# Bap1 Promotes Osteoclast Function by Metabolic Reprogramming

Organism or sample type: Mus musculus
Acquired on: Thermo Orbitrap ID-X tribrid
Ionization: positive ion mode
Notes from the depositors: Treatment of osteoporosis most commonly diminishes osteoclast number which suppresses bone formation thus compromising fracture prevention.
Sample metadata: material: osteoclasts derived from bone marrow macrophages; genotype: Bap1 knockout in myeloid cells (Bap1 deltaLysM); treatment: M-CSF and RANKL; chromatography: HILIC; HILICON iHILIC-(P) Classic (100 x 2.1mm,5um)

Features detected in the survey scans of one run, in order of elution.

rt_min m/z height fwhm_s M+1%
6.40 174.077 1.8e4 23 -
6.40 263.050 1.6e4 14 -
6.40 204.123 1.6e4 18 -
6.40 124.076 1.4e4 303 -
6.40 184.062 1.3e4 9 -
6.40 585.288 1.2e4 13 -
6.40 152.071 1.2e4 30 -
6.40 131.082 1.2e4 25 -
6.40 304.300 8.6e3 18 -
6.40 150.091 8.5e3 14 -
6.43 604.384 6.5e4 13 37
6.43 184.080 5.1e4 16 -
6.43 132.102 4.3e4 261 -
6.43 304.162 3.8e4 7 -
6.43 120.066 3.3e4 34 -
6.43 116.107 1.7e4 21 -
6.46 173.478 5.7e4 21 -
6.46 255.064 3.6e4 9 -
6.46 125.071 3.5e4 341 -
6.46 95.060 3.3e4 37 -
6.46 188.055 3.3e4 9 -
6.46 262.140 2.1e4 7 -
6.46 190.107 1.6e4 22 -
6.46 264.047 1.6e4 11 -
6.46 202.109 1.2e4 25 -
6.46 109.101 9.7e3 27 -
6.49 399.129 1.1e5 9 -
6.49 483.292 6.2e4 9 -
6.49 194.102 5.9e4 16 -
6.49 276.155 5.6e4 7 -
6.49 540.099 5.1e4 9 -
6.49 950.934 3.5e4 7 -
6.49 388.230 3.4e4 14 -
6.49 427.151 3.3e4 7 -
6.49 130.061 2.8e4 11 -
6.49 195.003 2.8e4 7 -
6.49 343.719 2.7e4 7 -
6.49 203.119 2.6e4 9 -
6.49 355.011 2.3e4 9 -
6.49 950.711 2.2e4 13 -
6.49 144.066 1.9e4 20 -
6.49 302.063 1.7e4 9 -
6.49 158.092 1.7e4 11 -
6.49 186.087 1.6e4 7 -
6.49 187.071 1.4e4 7 -
6.49 91.054 1.4e4 23 -
6.49 430.241 1.4e4 11 -
6.49 139.087 9.1e3 12 -
6.49 142.159 8.1e3 9 -
6.52 238.045 1.2e5 9 -
6.52 204.111 6.1e4 11 -
6.52 402.234 6.0e4 9 -
6.52 203.108 3.4e4 7 -
6.52 428.261 3.1e4 9 -
6.52 207.124 3.0e4 108 -
6.52 203.120 3.0e4 9 -
6.52 84.081 2.9e4 9 -
6.52 460.215 2.9e4 7 -
6.52 241.049 2.8e4 11 -
6.52 132.056 2.0e4 115 -
6.52 351.097 1.7e4 7 -
6.52 152.082 1.6e4 25 -
6.52 88.076 1.5e4 30 -
6.52 145.097 1.5e4 23 -
6.52 130.086 1.5e4 13 -
6.52 432.238 1.1e4 36 -
6.52 112.076 1.0e4 7 -
6.52 99.044 1.0e4 11 -
6.52 192.088 9.2e3 23 -
6.55 279.150 1.1e5 9 -
6.55 99.055 4.7e4 140 -
6.55 361.183 4.2e4 7 -
6.55 472.749 3.6e4 11 36
6.55 127.073 3.0e4 27 -
6.55 276.119 3.0e4 7 -
6.55 142.061 2.7e4 13 -
6.55 129.102 2.6e4 27 -
6.55 248.032 1.3e4 29 -
6.55 99.075 9.3e3 12 -
6.58 317.193 6.7e4 11 -
6.58 557.293 3.1e4 9 -
6.58 242.042 2.0e4 7 -
6.58 400.244 1.7e4 21 -
6.58 597.725 1.6e4 11 75
6.58 335.064 1.6e4 7 -
6.58 337.125 1.4e4 7 -
6.58 252.108 1.3e4 11 -
6.58 282.035 1.2e4 7 -
6.58 141.066 1.0e4 49 -
6.58 234.206 6.0e3 14 -
6.61 158.154 1.1e5 16 -
6.61 389.113 8.6e4 16 16
6.61 227.187 7.7e4 12 12
6.61 200.176 3.5e4 11 -
6.61 612.074 1.8e4 12 -
6.61 551.777 9.4e3 14 -
6.64 227.114 1.1e5 9 8
6.64 336.894 6.5e4 14 -
6.64 534.636 4.6e4 11 93
6.64 176.103 3.1e4 11 -
6.64 360.150 2.8e4 12 -
6.64 126.055 2.0e4 41 -
6.64 159.076 1.7e4 11 -
6.64 577.749 1.1e4 5 -
6.64 210.087 1.0e4 18 -
6.64 654.771 5.1e3 12 -
6.64 362.156 3.9e3 9 -
6.67 98.984 1.7e5 21 -
6.67 416.861 1.4e5 12 5
6.67 514.837 1.5e4 10 -
6.67 318.300 1.4e4 16 -
6.67 531.408 1.3e4 7 -
6.67 430.862 1.1e4 9 -
6.67 151.061 6.4e3 21 -
6.67 353.921 6.1e3 10 -
6.67 259.957 4.8e3 9 -
6.70 489.115 1.1e5 10 16
6.70 91.029 7.6e4 215 -
6.70 196.961 6.3e4 9 -
6.70 116.011 6.3e4 10 -
6.70 392.915 5.0e4 9 -
6.70 409.941 3.9e4 9 -
6.70 507.918 3.6e4 9 -
6.70 311.964 3.2e4 10 -
6.70 605.895 2.9e4 9 -
6.70 213.988 2.8e4 10 -
6.70 294.938 2.5e4 10 -
6.70 233.915 2.5e4 111 -
6.70 410.725 2.4e4 9 43
6.70 414.884 2.4e4 10 -
6.70 433.887 2.4e4 14 -
6.70 274.274 2.2e4 77 -
6.70 490.892 2.2e4 9 -
6.70 768.123 2.1e4 10 -
6.70 400.901 2.1e4 10 -
6.70 178.123 1.6e4 34 -
6.70 176.971 1.5e4 12 -
6.70 703.872 1.5e4 10 -
6.70 801.849 1.4e4 7 -
6.70 588.869 1.3e4 9 -
6.70 414.897 1.2e4 10 -
6.70 241.031 1.0e4 7 -
6.70 629.841 8.8e3 10 -
6.70 235.092 7.5e3 11 -
6.70 103.955 7.4e3 11 -
6.70 289.187 7.3e3 7 -
6.70 256.928 5.7e3 12 -
6.70 183.102 4.6e3 12 -
6.73 431.073 4.3e4 9 -
6.73 284.053 3.1e4 11 -
6.73 560.079 1.6e4 11 -
6.73 218.943 9.9e3 9 -
6.73 161.092 7.2e3 14 -
6.75 146.980 1.4e5 46 -
6.75 130.159 2.8e4 112 -
6.75 308.064 1.6e4 9 -
6.75 67.565 1.4e4 7 -
6.75 438.842 1.2e4 14 -
6.75 577.311 1.2e4 12 -
6.75 505.262 1.1e4 9 -
6.75 239.031 1.1e4 9 -
6.75 168.066 9.7e3 21 -
6.75 203.007 7.3e3 10 -
6.75 149.071 4.8e3 20 -
6.78 204.087 1.1e5 11 8
6.78 625.116 7.7e4 11 21
6.78 630.071 2.1e4 11 -
6.78 405.010 1.3e4 7 -
6.78 67.566 1.2e4 7 -
6.78 176.961 7.2e3 16 -
6.78 278.098 7.0e3 7 -
6.78 100.039 7.0e3 11 -
6.81 336.140 3.9e4 9 -
6.81 138.055 1.5e4 12 -
6.81 213.040 1.1e4 7 -
6.81 194.032 9.7e3 7 -
6.81 216.014 8.9e3 7 -
6.81 195.016 8.5e3 7 -
6.84 138.091 1.4e5 32 -
6.84 112.051 1.2e5 11 -
6.84 124.087 7.9e4 39 7
6.84 262.103 7.1e4 11 -
6.84 353.062 5.9e4 9 -
6.84 349.054 5.7e4 9 -
6.84 221.077 5.3e4 11 -
6.84 749.108 4.7e4 7 -
6.84 115.123 3.8e4 20 -
6.84 498.220 3.8e4 9 -
6.84 137.046 3.7e4 11 -
6.84 343.209 2.1e4 11 -
6.84 292.114 2.1e4 11 -
6.84 482.198 1.7e4 9 -
6.84 379.936 1.6e4 5 -
6.84 299.970 1.3e4 11 -
6.84 134.081 1.1e4 16 -
6.84 186.112 5.9e3 20 -
6.84 333.188 5.2e3 20 -
6.87 164.008 6.7e4 11 -
6.87 315.203 6.1e4 11 17
6.87 305.027 2.5e4 9 -
